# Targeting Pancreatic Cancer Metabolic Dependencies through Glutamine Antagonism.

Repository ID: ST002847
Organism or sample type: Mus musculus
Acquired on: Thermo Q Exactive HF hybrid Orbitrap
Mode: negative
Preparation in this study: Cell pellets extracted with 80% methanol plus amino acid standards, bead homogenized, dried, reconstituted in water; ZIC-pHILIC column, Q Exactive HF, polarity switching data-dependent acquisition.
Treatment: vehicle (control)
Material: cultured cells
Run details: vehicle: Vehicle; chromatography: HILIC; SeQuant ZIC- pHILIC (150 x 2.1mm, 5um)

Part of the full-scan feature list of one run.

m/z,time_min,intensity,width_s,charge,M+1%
130.0502,12.15,3.6e4,10,-,-
152.0102,12.15,3.3e4,18,-,-
223.0448,12.15,2.8e4,7,-,-
159.0293,12.15,2.8e4,11,-,-
122.9841,12.17,7.8e4,23,-,-
121.9410,12.17,6.6e4,14,-,-
71.0127,12.17,6.5e4,14,-,-
157.0500,12.17,4.7e4,53,-,-
119.0290,12.17,4.3e4,10,-,-
154.9463,12.17,3.3e4,9,-,-
118.0496,12.19,1.1e5,5,-,-
98.9654,12.19,1.1e5,5,-,-
121.8961,12.19,5.9e4,14,-,-
110.9843,12.19,5.7e4,12,-,-
232.9238,12.19,5.4e4,10,-,-
168.0427,12.19,4.8e4,17,-,-
168.0417,12.19,4.7e4,17,-,-
111.0075,12.19,4.1e4,34,-,-
140.0708,12.19,3.9e4,19,-,-
214.1042,12.19,2.9e4,15,-,-
94.9958,12.21,7.4e4,9,-,-
88.0539,12.21,4.4e4,9,-,-
104.0532,12.21,3.2e4,17,-,-
580.0444,12.24,5.7e4,18,-,-
78.0166,12.24,4.5e4,17,-,-
474.1443,12.24,3.4e4,11,-,-
557.8191,12.24,2.9e4,12,-,-
243.0267,12.26,1.6e5,12,-,-
132.0572,12.26,1.4e5,5,-,-
557.8267,12.26,4.4e4,16,-,-
558.3045,12.26,4.0e4,15,-,-
478.0892,12.26,3.9e4,12,-,-
172.0089,12.28,3.8e4,12,-,-
132.0023,12.30,1.2e5,9,-,-
121.9398,12.30,4.5e4,10,-,-
479.1274,12.30,3.9e4,12,-,-
229.0712,12.30,3.5e4,9,-,-
166.0151,12.30,2.8e4,8,-,-
212.9619,12.32,1.6e5,10,-,-
248.9830,12.32,1.4e5,12,-,-
269.0884,12.32,1.0e5,12,-,-
94.9625,12.32,1.0e5,13,-,-
401.0246,12.32,9.8e4,9,-,-
536.0943,12.32,7.8e4,12,1,17
450.1717,12.32,6.5e4,16,1,20
305.9782,12.32,6.4e4,13,-,-
487.0988,12.32,5.5e4,12,-,-
428.0254,12.32,4.9e4,17,-,-
78.0394,12.32,4.4e4,16,-,-
343.0192,12.32,4.1e4,9,-,-
136.8623,12.32,3.8e4,27,-,-
537.1319,12.32,3.2e4,9,-,-
157.1229,12.32,3.0e4,24,-,-
513.1212,12.32,2.9e4,10,-,-
165.9786,12.32,2.6e4,34,-,-
306.9886,12.34,1.8e5,13,-,-
247.0929,12.34,9.8e4,13,-,-
326.9601,12.34,9.5e4,9,1,12
459.0297,12.34,9.1e4,12,1,12
384.9654,12.34,7.5e4,13,-,-
571.1260,12.34,3.5e4,10,-,-
170.9661,12.34,2.8e4,14,-,-
362.0307,12.34,2.7e4,15,-,-
217.0823,12.37,1.6e5,12,-,-
94.9963,12.37,1.1e5,40,-,-
171.0457,12.37,6.9e4,14,-,-
161.0447,12.37,5.8e4,7,-,-
121.8978,12.37,4.0e4,6,-,-
78.0395,12.37,3.7e4,9,-,-
78.0169,12.37,3.7e4,13,-,-
288.9777,12.37,3.6e4,12,-,-
138.9790,12.37,3.2e4,9,-,-
308.0820,12.37,2.9e4,7,-,-
166.0919,12.37,2.9e4,58,-,-
76.9811,12.37,2.8e4,69,-,-
228.9504,12.39,6.8e4,8,-,-
291.0827,12.41,1.2e5,15,-,-
80.9640,12.41,1.0e5,9,-,-
134.0460,12.41,9.5e4,21,-,-
543.0617,12.43,4.8e4,9,-,-
436.1563,12.43,3.2e4,17,-,-
167.0568,12.43,2.6e4,24,-,-
161.0451,12.43,2.6e4,20,-,-
243.0979,12.45,9.6e4,13,1,9
401.0048,12.45,9.5e4,11,1,11
181.0134,12.45,5.1e4,15,-,-
121.9200,12.45,4.8e4,11,-,-
553.0463,12.45,3.8e4,11,-,-
609.0809,12.45,2.8e4,15,-,-
78.0395,12.48,3.3e4,17,-,-
335.0256,12.48,3.1e4,13,-,-
204.0512,12.48,3.0e4,12,-,-
114.9351,12.50,1.8e5,22,-,-
303.0346,12.50,4.5e4,17,-,-
204.0504,12.50,4.1e4,13,-,-
322.9254,12.50,2.7e4,9,-,-
91.0377,12.50,2.6e4,16,-,-
210.0278,12.52,1.7e5,11,-,-
628.0541,12.52,8.5e4,16,1,26
606.3441,12.52,8.2e4,15,1,18
605.8093,12.52,7.6e4,5,-,-
312.9460,12.52,4.7e4,8,-,-
260.0226,12.52,3.6e4,16,-,-
115.0211,12.52,3.2e4,11,-,-
112.0182,12.52,2.9e4,11,-,-
684.0487,12.52,2.8e4,12,-,-
94.9965,12.54,9.0e4,10,-,-
121.8966,12.54,4.4e4,5,-,-
232.0096,12.54,3.7e4,12,-,-
111.0187,12.54,2.7e4,20,-,-
71.0531,12.57,1.5e5,15,-,-
322.0437,12.57,7.8e4,17,-,-
605.7994,12.57,6.3e4,9,-,-
78.0171,12.57,3.8e4,15,-,-
493.0255,12.59,1.6e5,10,1,11
68.0494,12.59,8.7e4,15,-,-
341.0035,12.59,3.2e4,15,-,-
121.9425,12.61,4.8e4,8,-,-
121.8970,12.63,5.3e4,7,-,-
78.0396,12.63,5.2e4,7,-,-
115.0203,12.63,3.8e4,17,-,-
112.0174,12.63,3.3e4,12,-,-
169.0291,12.66,1.8e5,11,-,-
168.9494,12.66,1.6e5,12,-,-
78.9704,12.66,1.3e5,13,-,-
78.9449,12.66,1.1e5,12,-,-
338.8734,12.68,1.8e5,10,1,5
460.0850,12.68,1.3e5,13,1,17
365.9986,12.68,8.8e4,12,-,-
121.9182,12.68,7.3e4,18,-,-
416.9648,12.68,7.2e4,11,-,-
121.8977,12.68,6.0e4,10,-,-
207.8292,12.68,4.1e4,34,-,-
362.9333,12.68,4.0e4,10,-,-
78.0179,12.68,3.7e4,5,-,-
136.8622,12.68,3.2e4,17,-,-
309.0043,12.68,2.9e4,16,-,-
398.8085,12.68,2.9e4,9,-,-
508.9851,12.70,1.6e5,8,-,-
121.9199,12.70,7.0e4,16,-,-
78.0399,12.70,6.2e4,12,-,-
73.0284,12.70,5.8e4,13,-,-
422.9003,12.70,5.6e4,13,-,-
98.9724,12.70,5.4e4,12,-,-
618.0834,12.70,4.1e4,16,-,-
266.9670,12.70,3.7e4,12,-,-
330.5742,12.70,3.1e4,19,2,42
476.9318,12.70,2.8e4,11,-,-
129.0180,12.72,1.3e5,13,-,-
440.9102,12.72,1.3e5,12,1,13
356.9984,12.72,8.9e4,12,-,-
121.9414,12.72,5.8e4,13,-,-
121.8970,12.72,5.5e4,10,-,-
78.0285,12.72,4.4e4,12,-,-
487.6799,12.72,4.0e4,16,-,-
268.9152,12.72,3.4e4,13,-,-
532.9303,12.72,3.2e4,9,-,-
154.9467,12.72,3.0e4,7,-,-
167.0571,12.72,2.7e4,41,-,-
169.0299,12.74,1.7e5,9,-,-
360.9696,12.74,1.3e5,9,-,-
89.0415,12.74,6.1e4,37,-,-
78.0163,12.74,5.7e4,13,-,-
121.9396,12.74,5.6e4,14,-,-
78.0385,12.74,5.3e4,6,-,-
121.9167,12.74,5.1e4,7,-,-
78.0272,12.74,4.7e4,6,-,-
530.9674,12.74,3.2e4,8,-,-
501.1069,12.74,2.8e4,14,-,-
78.0170,12.76,5.3e4,17,-,-
190.9718,12.76,4.7e4,16,-,-
380.0770,12.76,3.5e4,14,-,-
212.9538,12.76,3.3e4,17,-,-
229.9562,12.76,3.0e4,16,-,-
121.9207,12.78,5.7e4,14,-,-
78.0179,12.78,4.5e4,7,-,-
247.9667,12.78,4.4e4,18,-,-
78.0289,12.78,3.8e4,14,-,-
326.9417,12.78,3.5e4,10,-,-
78.9454,12.81,9.9e4,11,-,-
347.0389,12.81,3.6e4,15,-,-
476.0734,12.83,1.8e5,19,1,13
450.1003,12.83,1.4e5,10,1,14
94.9629,12.83,1.1e5,14,-,-
96.9862,12.83,7.6e4,12,-,-
458.9755,12.83,6.1e4,10,-,-
234.9128,12.83,3.6e4,17,-,-
91.0054,12.83,3.6e4,13,-,-
274.1037,12.83,3.5e4,18,-,-
325.9440,12.83,3.4e4,17,-,-
422.9545,12.83,3.1e4,13,-,-
76.9568,12.83,3.1e4,25,-,-
246.8981,12.83,2.9e4,12,-,-
166.0152,12.83,2.8e4,16,-,-
342.9549,12.83,2.6e4,13,-,-
402.9214,12.85,7.1e4,14,1,14
384.9112,12.85,5.7e4,12,-,-
169.0287,12.85,4.4e4,5,-,-
436.1564,12.85,3.9e4,10,-,-
114.9007,12.85,3.1e4,22,-,-
